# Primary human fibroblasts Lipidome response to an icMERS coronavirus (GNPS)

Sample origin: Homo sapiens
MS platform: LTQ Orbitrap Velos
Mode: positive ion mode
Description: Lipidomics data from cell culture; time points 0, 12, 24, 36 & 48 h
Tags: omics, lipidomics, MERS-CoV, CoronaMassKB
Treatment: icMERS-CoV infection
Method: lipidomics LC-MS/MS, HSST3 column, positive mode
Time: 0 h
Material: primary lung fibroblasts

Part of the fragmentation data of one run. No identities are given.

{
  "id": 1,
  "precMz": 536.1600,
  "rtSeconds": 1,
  "mzs": [149.0444,167.0549,221.0833,223.0627,239.0941,281.0504,299.0609,341.0166,344.9749,359.0274,415.0353,503.1054],
  "intensities": [41,14,8,9,6,55,100,7,11,16,57,11]
}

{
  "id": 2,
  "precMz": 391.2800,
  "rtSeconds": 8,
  "mzs": [113.1163,148.9842,167.0345,261.0466,279.1757,328.3075,330.9900,333.1611,346.3027,373.1867,374.2828],
  "intensities": [37,94,18,19,100,4,6,5,7,19,5]
}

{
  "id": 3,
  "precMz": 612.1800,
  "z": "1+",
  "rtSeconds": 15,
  "mzs": [149.0444,167.0548,221.0835,223.0802,239.0939,281.0499,283.0481,285.0088,286.0089,287.0056,299.0610,300.0607,301.0573,355.0685,356.0691,357.0662,402.9812,420.9909],
  "intensities": [68,22,57,23,34,26,19,88,35,66,47,19,36,57,41,100,31,26]
}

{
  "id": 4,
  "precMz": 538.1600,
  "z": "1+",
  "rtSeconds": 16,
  "mzs": [149.0444,150.0433,151.0410,167.0549,221.0833,223.0650,281.0502,282.0510,283.0474,299.0608,300.0614,301.0579,344.9756,346.9728,361.0249,415.0346,416.0350,417.0332],
  "intensities": [75,11,24,27,12,10,49,20,55,90,42,100,11,31,22,11,12,82]
}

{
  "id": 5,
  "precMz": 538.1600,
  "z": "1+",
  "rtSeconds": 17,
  "mzs": [281.0331,282.0323,283.0938,505.1550,521.1089],
  "intensities": [7,5,11,34,100]
}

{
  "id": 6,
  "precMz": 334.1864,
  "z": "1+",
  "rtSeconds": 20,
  "mzs": [97.1058,99.1301,109.1357,113.1205,115.0525,149.1718,157.1613,167.1663,169.0963,183.1119,257.3094,271.2173,281.1801,289.2691,299.2867,306.3642,316.2271,317.1730],
  "intensities": [34,23,21,22,28,14,14,14,25,14,20,14,12,21,28,14,35,100]
}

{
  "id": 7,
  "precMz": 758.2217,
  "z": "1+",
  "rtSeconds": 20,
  "mzs": [149.0443,167.0549,221.0835,225.0418,239.0936,281.0502,285.0089,299.0608,341.0162,344.9746,355.0685,359.0272,400.9852,415.0348,429.0870,475.0034],
  "intensities": [56,19,27,30,23,52,16,100,33,19,40,70,5,52,16,7]
}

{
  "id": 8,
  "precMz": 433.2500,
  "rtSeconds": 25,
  "mzs": [211.0376,303.1750,319.0264,320.9919,322.0474,322.9726,335.1761,343.3474,345.2018,355.2824,373.1414,388.2157,389.1242,397.4803,415.3122,416.3179],
  "intensities": [7,4,12,100,13,65,5,4,6,4,7,4,6,5,29,27]
}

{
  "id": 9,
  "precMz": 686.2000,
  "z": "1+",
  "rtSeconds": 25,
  "mzs": [149.0444,167.0542,221.0840,225.0421,239.0937,285.0089,299.0611,341.0162,342.0172,343.0148,355.0690,356.0688,357.0667,359.0276,360.0283,361.0251,429.0856,431.0857],
  "intensities": [40,17,44,36,22,25,24,39,19,35,49,17,50,88,48,100,15,38]
}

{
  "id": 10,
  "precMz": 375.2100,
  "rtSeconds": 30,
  "mzs": [193.2131,221.0863,245.2840,277.1484,287.1456,301.1503,313.1920,315.0133,317.0752,321.1400,329.2478,330.2986,331.1044,339.2352,340.1930,357.1930,358.1532,359.1689],
  "intensities": [11,13,17,13,19,14,13,53,14,12,16,17,15,20,29,100,73,21]
}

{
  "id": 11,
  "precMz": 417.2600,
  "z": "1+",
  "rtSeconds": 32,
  "mzs": [248.0938,284.0535,311.1016,313.0809,329.2258,343.3383,353.8119,355.2182,357.0699,358.0635,372.3804,373.2018,381.2594,382.3811,399.0874,400.2285,400.9691,417.2621],
  "intensities": [9,12,9,13,26,16,9,19,23,12,9,9,10,12,100,56,8,36]
}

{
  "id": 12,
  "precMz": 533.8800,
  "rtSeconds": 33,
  "mzs": [339.9479,404.3387,411.3763,416.1787,445.3453,449.1717,461.5587,470.5107,473.2793,474.0322,475.0162,476.0951,489.6707,490.7273,515.5012,516.4052,517.2281,525.3172],
  "intensities": [14,19,15,22,19,26,20,29,28,100,73,21,32,43,36,22,28,24]
}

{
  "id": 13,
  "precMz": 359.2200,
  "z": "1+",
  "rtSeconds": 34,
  "mzs": [211.1876,212.1389,219.1419,231.0665,237.2030,282.2401,284.1407,285.1183,299.0873,302.2329,314.3409,315.1731,316.9873,323.2883,324.2340,328.9396,341.1891,342.2028],
  "intensities": [15,13,21,12,13,11,11,15,40,11,14,21,12,14,12,14,100,75]
}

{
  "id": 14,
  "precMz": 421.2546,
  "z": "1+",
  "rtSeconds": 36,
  "mzs": [244.7251,249.1870,265.1933,277.0283,289.1210,333.1064,343.2415,347.1166,358.1560,359.1493,361.1006,363.1992,376.3383,377.1891,385.4061,403.2835,404.4047,412.7059],
  "intensities": [8,7,10,7,10,14,8,9,10,8,14,27,23,23,11,100,17,11]
}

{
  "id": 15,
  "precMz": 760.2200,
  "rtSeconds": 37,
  "mzs": [149.0443,221.0831,225.0419,239.0948,281.0499,283.0472,299.0605,300.0610,301.0580,341.0174,355.0684,357.0663,359.0269,360.0283,361.0249,415.0348,417.0341,431.0856],
  "intensities": [64,41,29,26,49,28,100,46,43,28,46,39,50,31,34,31,48,31]
}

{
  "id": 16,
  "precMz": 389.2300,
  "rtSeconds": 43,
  "mzs": [183.0305,232.8219,259.2278,297.1570,304.0356,326.2625,329.0941,331.1018,342.3674,343.1692,344.2240,345.0188,353.1687,354.2096,359.2789,371.1998,372.2671,373.3109],
  "intensities": [8,6,11,8,6,10,39,10,7,9,10,23,16,11,8,83,100,6]
}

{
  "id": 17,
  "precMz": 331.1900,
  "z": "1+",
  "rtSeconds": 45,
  "mzs": [167.1144,177.0255,207.0585,249.2421,252.9972,255.0992,256.9746,268.2334,268.9619,271.1183,273.2207,282.9898,286.1337,287.2413,291.1537,295.1513,313.2650,314.2232],
  "intensities": [12,9,11,11,63,20,11,11,10,44,11,10,9,13,14,9,100,47]
}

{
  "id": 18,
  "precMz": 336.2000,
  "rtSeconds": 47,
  "mzs": [115.1141,123.1628,131.1403,169.1255,182.1309,243.0564,261.1334,273.1260,276.1232,278.0597,290.1913,291.9989,295.0495,300.2126,301.2671,318.1531,319.2056,320.9554],
  "intensities": [16,18,11,13,8,11,10,9,20,7,10,9,14,9,52,100,79,12]
}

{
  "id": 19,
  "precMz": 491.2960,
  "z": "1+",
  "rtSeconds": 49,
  "mzs": [343.3462,371.3199,394.3884,403.1776,416.3850,419.0413,429.1502,431.0313,432.1692,433.1565,445.2432,447.1654,448.2365,456.2527,471.3023,473.1328,474.3500,482.4535],
  "intensities": [15,19,16,26,13,12,15,35,29,18,14,22,14,18,20,100,40,21]
}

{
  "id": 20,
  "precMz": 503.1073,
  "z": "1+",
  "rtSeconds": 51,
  "mzs": [221.1243,281.0807,297.1752,298.9840,337.8151,341.0563,355.2208,371.2666,373.1963,375.2685,390.1277,415.1444,442.4227,443.0742,445.1632,467.3107,485.0651,486.2745],
  "intensities": [13,100,6,17,6,17,7,13,9,5,5,50,10,11,8,12,48,18]
}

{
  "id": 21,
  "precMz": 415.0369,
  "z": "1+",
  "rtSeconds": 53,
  "mzs": [209.2265,223.1754,255.1857,267.1611,280.8872,285.2216,295.1014,325.2462,327.1528,341.2591,355.1188,357.1036,369.2477,371.0513,380.3624,383.2791,397.0666,398.2932],
  "intensities": [12,13,16,15,9,16,10,19,40,14,47,17,12,32,14,11,100,28]
}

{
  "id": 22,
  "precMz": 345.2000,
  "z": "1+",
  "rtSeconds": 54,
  "mzs": [199.0873,227.1360,251.1043,258.2298,271.1425,273.1208,281.2451,283.0862,285.1770,287.1482,299.1834,301.1310,302.1501,303.2638,309.1629,315.1353,327.1661,328.0882],
  "intensities": [5,6,5,5,30,5,6,6,31,12,7,7,5,12,5,5,100,22]
}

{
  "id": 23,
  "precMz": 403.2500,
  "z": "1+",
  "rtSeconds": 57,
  "mzs": [122.0716,173.0254,211.1093,213.1569,253.2223,255.2104,269.2567,329.1800,341.8384,343.0930,344.1428,346.7473,358.2040,359.0717,367.2920,368.2643,385.1494,386.2938],
  "intensities": [16,12,15,16,13,17,25,31,21,16,22,13,25,50,16,18,100,92]
}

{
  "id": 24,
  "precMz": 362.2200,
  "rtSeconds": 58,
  "mzs": [99.1247,131.0999,139.1048,232.1748,253.1445,257.2397,269.0191,283.0752,284.2282,290.1933,299.2789,302.1967,303.8608,316.2890,317.3398,327.2572,345.2219],
  "intensities": [5,6,4,13,6,4,4,6,5,5,26,10,4,10,8,36,100]
}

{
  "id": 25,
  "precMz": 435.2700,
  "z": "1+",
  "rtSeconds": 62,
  "mzs": [227.1820,315.0724,321.0630,322.9673,324.1206,325.0637,326.1293,333.2708,347.2357,361.3488,372.1121,375.2923,377.3157,381.1780,399.2801,400.2959,417.3338,418.1682],
  "intensities": [5,6,29,100,7,32,6,5,9,8,12,13,7,5,11,6,58,9]
}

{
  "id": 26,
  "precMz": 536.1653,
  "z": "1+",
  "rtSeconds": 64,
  "mzs": [149.0445,167.0550,221.0835,223.0629,239.0941,281.0504,299.0610,341.0168,344.9752,359.0276,415.0354],
  "intensities": [50,17,10,10,7,55,100,7,21,17,47]
}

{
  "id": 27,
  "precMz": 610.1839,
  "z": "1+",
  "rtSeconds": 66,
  "mzs": [149.0444,167.0550,221.0834,239.0940,281.0504,285.0088,299.0609,344.9753,355.0688,400.9835,415.0355,418.9940],
  "intensities": [17,5,25,16,12,28,23,5,100,10,10,7]
}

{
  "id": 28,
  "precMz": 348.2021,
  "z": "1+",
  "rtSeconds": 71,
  "mzs": [113.1454,169.0949,225.1432,239.1042,263.0952,285.0779,288.1852,289.1145,303.2768,306.9813,313.2053,330.0728,331.1416],
  "intensities": [11,8,6,5,5,6,5,8,10,4,31,20,100]
}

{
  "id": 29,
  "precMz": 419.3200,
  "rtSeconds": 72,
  "mzs": [148.9989,275.2240,289.2225,293.1610,299.3357,301.1945,331.1852,338.2274,345.1824,359.2522,361.0713,374.8557,375.8768,383.2167,384.2964,401.1843,402.0959,409.8914],
  "intensities": [22,79,6,36,7,12,11,9,17,49,8,27,9,9,13,100,37,8]
}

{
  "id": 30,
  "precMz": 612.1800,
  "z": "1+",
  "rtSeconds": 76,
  "mzs": [149.0444,221.0836,223.0804,239.0940,281.0508,283.0478,285.0090,286.0088,287.0059,299.0608,300.0616,301.0581,355.0689,356.0695,357.0665,402.9815,417.0338,420.9923],
  "intensities": [22,25,12,18,10,9,24,10,18,17,8,15,66,41,100,13,14,10]
}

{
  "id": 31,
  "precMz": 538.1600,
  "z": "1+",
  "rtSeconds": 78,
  "mzs": [149.0444,150.0431,151.0410,167.0549,221.0836,223.0637,281.0504,282.0506,283.0475,299.0610,300.0614,301.0580,344.9745,346.9732,361.0253,415.0347,416.0349,417.0336],
  "intensities": [77,9,20,24,9,12,45,20,50,86,39,100,11,29,24,13,12,83]
}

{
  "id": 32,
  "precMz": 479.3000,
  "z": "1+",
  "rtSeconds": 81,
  "mzs": [305.1738,319.2728,347.1840,363.2316,377.1581,385.3495,391.3300,417.1283,419.2678,420.1783,421.2843,433.3425,435.2242,442.9806,444.3328,461.2505,462.1641,463.0543],
  "intensities": [9,9,10,10,14,13,9,13,41,12,37,10,23,20,12,100,48,9]
}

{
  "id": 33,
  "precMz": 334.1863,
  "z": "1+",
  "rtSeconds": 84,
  "mzs": [97.1310,99.1215,101.0788,109.0563,113.0739,149.0702,166.9960,171.0886,173.1172,203.1078,225.1700,257.2198,271.1869,274.2352,289.2158,299.1578,316.3748,317.2197],
  "intensities": [40,30,27,20,23,28,24,41,19,12,13,13,19,17,22,24,43,100]
}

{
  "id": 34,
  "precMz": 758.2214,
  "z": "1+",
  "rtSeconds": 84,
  "mzs": [149.0444,167.0547,221.0836,225.0423,239.0940,281.0503,285.0083,299.0609,341.0167,344.9751,355.0689,359.0275,415.0352,429.0893,474.9979],
  "intensities": [70,18,34,26,27,53,11,100,31,20,39,78,53,15,7]
}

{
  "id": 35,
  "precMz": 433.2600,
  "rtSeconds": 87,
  "mzs": [98.9839,208.9522,210.9489],
  "intensities": [100,22,28]
}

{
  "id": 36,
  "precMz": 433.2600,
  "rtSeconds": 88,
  "mzs": [208.9951,211.0689,293.2196,318.9544,320.9103,322.0827,322.9806,345.0561,359.4286,373.1147,389.0798,415.1446,416.2080],
  "intensities": [12,10,6,14,100,10,89,7,6,10,8,23,24]
}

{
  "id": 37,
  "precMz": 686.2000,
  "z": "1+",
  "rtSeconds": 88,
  "mzs": [149.0442,151.0405,167.0549,221.0833,225.0420,227.0385,239.0933,285.0082,287.0053,299.0596,341.0167,342.0169,343.0150,355.0683,357.0666,359.0272,360.0283,361.0248],
  "intensities": [71,15,28,47,61,17,28,46,30,24,42,21,29,24,27,91,40,100]
}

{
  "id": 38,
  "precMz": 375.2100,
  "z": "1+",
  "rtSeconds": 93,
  "mzs": [165.0729,255.2433,265.1221,275.0797,285.2143,287.2857,303.0879,312.2749,315.2334,316.2150,329.2643,331.3412,333.1120,333.9615,340.2564,357.1526,358.2276,359.2024],
  "intensities": [11,20,13,31,17,13,12,46,41,15,25,19,18,22,26,100,77,33]
}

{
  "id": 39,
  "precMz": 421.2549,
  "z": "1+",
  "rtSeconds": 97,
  "mzs": [155.1487,255.0872,274.2041,277.2104,319.1978,327.1160,333.1617,359.1684,361.1562,363.3148,375.3501,376.8360,385.2946,386.2767,391.8285,399.0430,403.2650,404.2402],
  "intensities": [12,17,5,6,8,6,6,13,40,25,9,26,6,15,7,10,100,27]
}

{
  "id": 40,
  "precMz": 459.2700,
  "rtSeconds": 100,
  "mzs": [195.0304,197.1320,255.1788,269.1892,327.2373,353.1217,361.1545,371.2307,385.3380,399.0905,401.1667,411.2400,413.3759,415.2604,416.1037,429.2681,441.2461,442.2422],
  "intensities": [12,16,11,17,20,14,19,14,47,54,14,12,19,15,27,17,100,79]
}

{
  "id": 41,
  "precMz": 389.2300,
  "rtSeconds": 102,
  "mzs": [255.1501,275.2177,279.1434,281.2511,291.0601,299.0600,304.9883,326.2258,326.8896,329.0909,330.0664,331.1252,343.2954,344.3357,345.1397,354.2331,371.2383,372.2526],
  "intensities": [6,5,11,17,7,11,8,13,8,28,17,5,14,9,22,16,93,100]
}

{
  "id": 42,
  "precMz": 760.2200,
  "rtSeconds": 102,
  "mzs": [149.0443,167.0548,221.0833,225.0425,281.0500,283.0478,299.0606,300.0620,301.0574,355.0692,357.0658,359.0271,360.0288,361.0241,415.0346,416.0402,417.0328,431.0866],
  "intensities": [58,21,40,33,46,20,100,33,43,28,32,46,22,42,26,19,50,23]
}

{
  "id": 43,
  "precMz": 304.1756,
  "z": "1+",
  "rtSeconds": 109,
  "mzs": [153.0026,159.0706,179.2054,211.1725,227.2513,228.1738,230.1010,244.0249,259.2160,260.0160,260.7315,262.0464,269.2625,276.1780,286.0817,287.1952],
  "intensities": [7,5,7,5,5,9,9,13,20,6,10,6,10,7,26,100]
}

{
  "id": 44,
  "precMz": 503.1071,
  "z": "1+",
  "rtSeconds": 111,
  "mzs": [221.0711,281.0357,281.7990,299.0822,341.1429,371.1287,415.1111,429.0297,436.1025,439.1028,440.6508,443.0632,443.9178,445.1899,459.2600,468.2679,485.2640,486.3185],
  "intensities": [17,100,8,6,21,9,47,5,5,5,15,26,7,12,15,9,35,32]
}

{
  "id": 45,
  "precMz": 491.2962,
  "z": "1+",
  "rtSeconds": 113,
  "mzs": [285.2221,333.1670,375.1636,390.1207,393.2059,403.1574,404.4366,417.3640,428.0290,429.4029,431.1053,433.3916,447.2901,455.3124,456.3659,457.2157,473.3810,474.3129],
  "intensities": [9,8,11,10,10,17,7,10,9,10,23,22,14,20,16,10,100,31]
}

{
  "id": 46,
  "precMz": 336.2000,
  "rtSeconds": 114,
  "mzs": [97.0453,115.0611,123.0794,163.1299,178.1805,234.2609,251.1453,262.1780,263.9956,269.2303,274.8440,276.1397,278.2832,285.2596,300.2278,301.1819,318.2534,319.1849],
  "intensities": [8,13,10,7,6,7,6,11,6,7,9,10,11,10,6,28,98,100]
}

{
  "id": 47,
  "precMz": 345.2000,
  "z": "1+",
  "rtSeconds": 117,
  "mzs": [183.8410,213.1551,217.1841,225.2578,229.2554,247.0393,255.1181,257.1552,271.1131,282.1599,283.2251,285.0612,287.2609,297.1137,300.9862,302.2118,327.2134,328.3232],
  "intensities": [7,15,7,8,10,7,9,16,35,8,11,32,8,14,10,14,100,16]
}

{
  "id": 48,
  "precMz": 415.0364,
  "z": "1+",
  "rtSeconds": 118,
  "mzs": [209.1574,227.2377,255.2143,283.2570,285.2778,311.1841,321.3805,323.3156,327.1065,341.3128,355.1346,357.1776,369.2536,371.1668,379.3474,396.3377,397.2513,398.3161],
  "intensities": [14,11,11,17,16,13,14,13,42,12,32,14,16,20,19,14,100,19]
}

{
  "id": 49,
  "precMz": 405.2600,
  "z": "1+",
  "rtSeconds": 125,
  "mzs": [263.0976,265.1707,272.1139,293.1525,307.2901,315.1350,329.2538,342.2263,345.2411,346.1198,347.2812,360.2496,361.1590,363.0680,364.1976,370.3026,387.2790,388.2198],
  "intensities": [9,15,11,11,11,11,10,15,33,19,28,16,39,14,12,14,100,57]
}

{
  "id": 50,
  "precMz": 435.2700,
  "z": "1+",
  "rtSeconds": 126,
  "mzs": [210.9832,213.1115,289.3371,321.0324,323.0056,324.9152,325.8239,375.1630,377.2245,390.1078,391.0185,392.1582,393.1690,394.0547,399.2910,400.2175,417.2541,418.2164],
  "intensities": [14,10,5,19,100,20,5,21,21,5,19,7,5,6,9,7,72,13]
}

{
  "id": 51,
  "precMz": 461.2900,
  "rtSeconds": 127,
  "mzs": [232.1497,269.1218,289.2365,329.1807,349.4087,373.0985,374.7570,377.0360,401.1212,401.9512,403.1503,404.1374,408.4601,413.1691,417.3009,426.3932,443.1858,444.2968],
  "intensities": [9,9,18,12,12,17,16,9,38,10,29,9,12,8,19,23,100,51]
}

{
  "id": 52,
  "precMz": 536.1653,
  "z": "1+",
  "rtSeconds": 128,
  "mzs": [149.0445,167.0550,221.0836,223.0629,239.0942,281.0504,299.0610,326.9647,341.0168,344.9754,359.0276,415.0354],
  "intensities": [49,16,9,10,6,55,100,4,8,20,16,47]
}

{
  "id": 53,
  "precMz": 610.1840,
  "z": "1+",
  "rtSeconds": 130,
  "mzs": [149.0444,167.0550,221.0835,239.0941,281.0504,285.0088,299.0609,344.9752,355.0688,400.9834,415.0352,418.9941],
  "intensities": [16,5,24,16,10,27,22,5,100,10,9,7]
}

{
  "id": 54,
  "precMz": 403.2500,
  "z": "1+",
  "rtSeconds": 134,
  "mzs": [255.1825,293.3473,301.2327,315.0291,326.2955,329.2995,330.9004,340.1241,341.3825,343.2518,345.0830,359.1079,360.9875,366.8772,368.2866,375.1323,385.2236,386.2483],
  "intensities": [33,14,9,11,10,21,11,14,9,37,15,18,10,25,18,9,100,57]
}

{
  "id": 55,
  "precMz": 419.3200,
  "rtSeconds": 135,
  "mzs": [127.0908,149.0898,271.1798,273.2293,275.0847,293.2407,306.7595,313.1046,318.0584,359.2935,361.3190,373.3997,374.7810,375.4077,383.3595,384.2565,401.1558,402.3774],
  "intensities": [59,15,12,10,100,53,11,9,8,61,20,8,20,14,10,24,69,50]
}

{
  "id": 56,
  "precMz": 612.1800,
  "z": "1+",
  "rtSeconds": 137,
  "mzs": [149.0443,221.0835,223.0798,239.0938,241.0910,281.0508,285.0087,286.0092,287.0060,299.0608,300.0612,301.0578,355.0687,356.0692,357.0663,402.9816,417.0340,420.9911],
  "intensities": [23,27,10,20,8,9,22,10,19,18,9,16,62,38,100,12,13,9]
}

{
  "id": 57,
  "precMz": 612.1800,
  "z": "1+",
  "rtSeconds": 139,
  "mzs": [221.1746,355.1104,356.0649,357.1151,371.1312,373.2357,579.1534,594.2197,595.2947],
  "intensities": [4,60,42,100,4,6,11,4,6]
}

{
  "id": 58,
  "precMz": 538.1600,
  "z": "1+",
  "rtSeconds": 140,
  "mzs": [149.0445,151.0412,167.0550,221.0834,223.0650,281.0504,282.0507,283.0475,299.0609,300.0617,301.0582,343.0152,344.9738,346.9727,361.0250,415.0348,416.0356,417.0337],
  "intensities": [78,22,26,11,9,45,23,52,83,40,100,10,12,26,19,11,11,78]
}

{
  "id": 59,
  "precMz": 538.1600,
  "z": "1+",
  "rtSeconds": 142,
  "mzs": [281.1012,283.0885,505.2003,520.2733,521.1981,521.9252,530.1589],
  "intensities": [9,13,34,5,100,5,11]
}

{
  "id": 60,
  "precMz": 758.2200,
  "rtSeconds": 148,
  "mzs": [149.0444,167.0553,221.0834,225.0425,239.0941,281.0503,285.0102,299.0610,341.0172,344.9738,355.0689,359.0276,415.0352,429.0874,475.0012,503.1059],
  "intensities": [42,15,32,21,23,50,8,100,28,10,44,62,54,32,6,13]
}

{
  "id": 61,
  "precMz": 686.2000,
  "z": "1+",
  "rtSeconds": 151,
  "mzs": [149.0443,221.0836,225.0422,239.0933,285.0096,287.0056,299.0617,341.0172,342.0172,343.0142,355.0678,356.0680,357.0664,359.0273,360.0279,361.0249,429.0859,431.0862],
  "intensities": [51,52,45,35,24,16,25,38,26,43,56,24,61,92,53,100,21,51]
}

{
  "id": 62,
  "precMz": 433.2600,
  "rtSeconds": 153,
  "mzs": [208.8915,275.2007,318.9954,320.8770,322.9242,323.8846,335.0977,345.0475,352.1019,389.2353,398.3690,415.2310,416.2969],
  "intensities": [13,5,17,100,89,5,8,16,8,7,6,46,30]
}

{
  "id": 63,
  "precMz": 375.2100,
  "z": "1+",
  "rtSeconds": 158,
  "mzs": [293.2063,295.2285,299.1513,303.1666,311.1879,313.1039,315.1927,317.2619,329.1984,331.1373,339.2185,340.2210,343.1982,347.2192,356.2712,357.1902,358.1294,375.2088],
  "intensities": [6,5,5,4,4,7,8,5,5,11,8,6,12,5,5,100,27,15]
}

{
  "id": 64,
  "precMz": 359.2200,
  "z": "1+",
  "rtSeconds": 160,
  "mzs": [213.0479,226.2015,227.1952,253.2584,255.0781,256.2437,295.1569,297.2273,299.2127,313.2000,315.2772,323.2288,324.2863,327.1639,328.0755,341.1823,342.1794],
  "intensities": [6,4,5,4,4,6,5,4,5,14,9,15,6,19,4,100,96]
}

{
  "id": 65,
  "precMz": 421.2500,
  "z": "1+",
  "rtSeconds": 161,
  "mzs": [333.2302,347.2920,361.2855,363.2617,375.2865,377.4401,385.3069,386.1606,389.2357,393.3285,403.2634,404.2279,412.1216,412.8501,413.4619],
  "intensities": [4,4,6,7,15,8,12,9,17,5,100,31,17,24,4]
}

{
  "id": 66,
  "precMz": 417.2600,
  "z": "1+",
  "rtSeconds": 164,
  "mzs": [314.2721,329.2285,343.2766,352.9687,354.2425,355.3063,357.2748,359.3461,371.2148,372.1903,373.2675,381.3175,382.3214,385.2990,389.3422,398.3538,399.3011,400.2666],
  "intensities": [4,5,5,5,16,4,6,7,18,40,12,14,12,25,5,5,100,58]
}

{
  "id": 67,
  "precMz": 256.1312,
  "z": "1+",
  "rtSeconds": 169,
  "mzs": [156.1378,174.1483,256.1304],
  "intensities": [11,100,22]
}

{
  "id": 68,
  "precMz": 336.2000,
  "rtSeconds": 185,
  "mzs": [97.0305,99.0029,101.1219,113.1008,115.0120,123.0070,131.0414,169.1315,218.2122,222.1438,251.1892,269.1652,276.1942,285.1697,300.2015,301.1503,318.2014,319.1878],
  "intensities": [8,6,11,5,14,12,6,14,5,6,12,5,7,8,7,21,100,69]
}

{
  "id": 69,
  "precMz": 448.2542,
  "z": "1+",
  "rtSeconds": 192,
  "mzs": [283.1314,284.0216,285.0085,318.2269,366.1901,367.0224,387.3460,388.2416,389.2957,390.4354,404.2437,413.2107,429.4377,430.3448,431.2458,432.1678,439.4525,440.2974],
  "intensities": [12,84,100,21,49,23,9,22,10,11,11,12,14,37,50,35,100,14]
}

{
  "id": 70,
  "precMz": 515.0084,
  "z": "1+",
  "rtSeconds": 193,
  "mzs": [104.9921,186.9947,268.9977],
  "intensities": [35,100,53]
}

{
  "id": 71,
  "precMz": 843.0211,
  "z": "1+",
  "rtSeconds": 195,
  "mzs": [515.1256,597.1140,679.0389,761.0211],
  "intensities": [22,5,100,41]
}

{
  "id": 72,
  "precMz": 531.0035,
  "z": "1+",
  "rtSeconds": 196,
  "mzs": [104.9921,144.9844,186.9948,226.9871,268.9977],
  "intensities": [10,19,25,100,23]
}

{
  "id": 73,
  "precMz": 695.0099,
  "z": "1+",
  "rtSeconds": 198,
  "mzs": [564.5543,633.3377,650.9387,676.4691,677.5258,678.5197,686.3218,686.9922],
  "intensities": [5,5,7,8,100,22,34,8]
}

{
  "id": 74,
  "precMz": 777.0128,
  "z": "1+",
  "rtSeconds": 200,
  "mzs": [245.2888,281.1413,309.1640,539.6157,547.6141,606.6974,663.3896,692.3547,694.9585,715.4147,716.7723,719.7760,732.9417,740.9847,742.3317,759.4780,760.2513,767.9689],
  "intensities": [12,16,21,12,15,16,15,22,54,13,26,17,24,30,15,100,55,71]
}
